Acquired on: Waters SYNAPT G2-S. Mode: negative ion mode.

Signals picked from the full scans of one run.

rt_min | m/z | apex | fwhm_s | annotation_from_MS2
13.43 | 480.312 | 1.1e3 | 33 |
13.43 | 769.505 | 1.1e3 | 20 |
13.49 | 599.322 | 1.7e5 | 12 |
13.49 | 834.530 | 7.5e4 | 17 |
13.49 | 810.531 | 3.0e4 | 17 |
13.49 | 381.232 | 1.3e4 | 17 |
13.49 | 806.499 | 1.1e4 | 29 |
13.49 | 808.514 | 7.8e3 | 22 |
13.49 | 524.301 | 7.5e3 | 17 |
13.49 | 782.499 | 6.2e3 | 22 |
13.49 | 747.500 | 5.2e3 | 20 |
13.49 | 667.310 | 4.4e3 | 12 |
13.49 | 437.268 | 3.3e3 | 17 |
13.49 | 608.322 | 3.1e3 | 12 |
13.49 | 786.530 | 2.5e3 | 22 |
13.49 | 831.659 | 2.2e3 | 33 |
13.49 | 747.567 | 1.8e3 | 29 |
13.49 | 643.319 | 1.7e3 | 12 |
13.49 | 283.264 | 1.3e3 | 25 |
13.49 | 135.971 | 1.3e3 | 20 |
13.49 | 824.547 | 1.2e3 | 20 |
13.49 | 419.258 | 1.2e3 | 17 |
13.49 | 799.671 | 1.2e3 | 42 |
13.49 | 796.518 | 1.1e3 | 20 |
13.49 | 746.390 | 1.1e3 | 17 |
13.49 | 721.483 | 1.0e3 | 20 |
13.49 | 845.678 | 9.9e2 | 29 |
13.49 | 778.569 | 8.7e2 | 24 |
13.49 | 829.486 | 8.6e2 | 25 |
13.49 | 848.501 | 8.1e2 | 25 |
13.57 | 116.928 | 2.5e4 | 17 |
13.57 | 762.510 | 1.6e4 | 22 | PE 38:6, C43H74NO8P [M-H]-
13.57 | 790.541 | 1.0e4 | 25 |
13.57 | 764.524 | 8.5e3 | 22 |
13.57 | 738.510 | 7.4e3 | 22 |
13.57 | 714.509 | 7.4e3 | 25 |
13.57 | 802.562 | 6.7e3 | 22 |
13.57 | 804.576 | 4.9e3 | 25 |
13.57 | 740.524 | 4.8e3 | 22 |
13.57 | 830.594 | 4.2e3 | 29 |
13.57 | 788.525 | 3.7e3 | 25 |
13.57 | 826.561 | 3.5e3 | 22 |
13.57 | 716.525 | 3.5e3 | 29 |
13.57 | 117.928 | 3.3e3 | 22 |
13.57 | 168.989 | 2.2e3 | 37 |
13.57 | 831.663 | 2.0e3 | 25 |
13.57 | 770.567 | 1.5e3 | 25 |
13.57 | 736.493 | 1.5e3 | 22 |
13.57 | 828.576 | 1.4e3 | 22 |
13.57 | 824.502 | 1.4e3 | 20 |
13.57 | 164.927 | 1.3e3 | 13 |
13.57 | 114.934 | 1.1e3 | 17 |
13.57 | 828.484 | 9.1e2 | 17 |
13.57 | 687.546 | 8.5e2 | 22 |
13.57 | 771.638 | 8.3e2 | 22 |
13.63 | 830.496 | 2.5e3 | 25 |
13.63 | 134.865 | 2.4e3 | 20 |
13.63 | 132.868 | 1.8e3 | 20 |
13.63 | 745.558 | 1.1e3 | 22 |
13.63 | 136.863 | 9.1e2 | 15 |
13.71 | 190.928 | 1.2e3 | 45 |
13.71 | 146.938 | 1.2e3 | 45 |
13.77 | 194.905 | 1.6e3 | 48 |
13.77 | 150.915 | 1.1e3 | 45 |
13.82 | 307.856 | 8.9e2 | 40 |
13.96 | 352.854 | 2.2e3 | 44 |
13.96 | 356.831 | 1.6e3 | 44 |
13.96 | 262.858 | 1.1e3 | 36 |
14.04 | 420.842 | 1.8e3 | 49 |
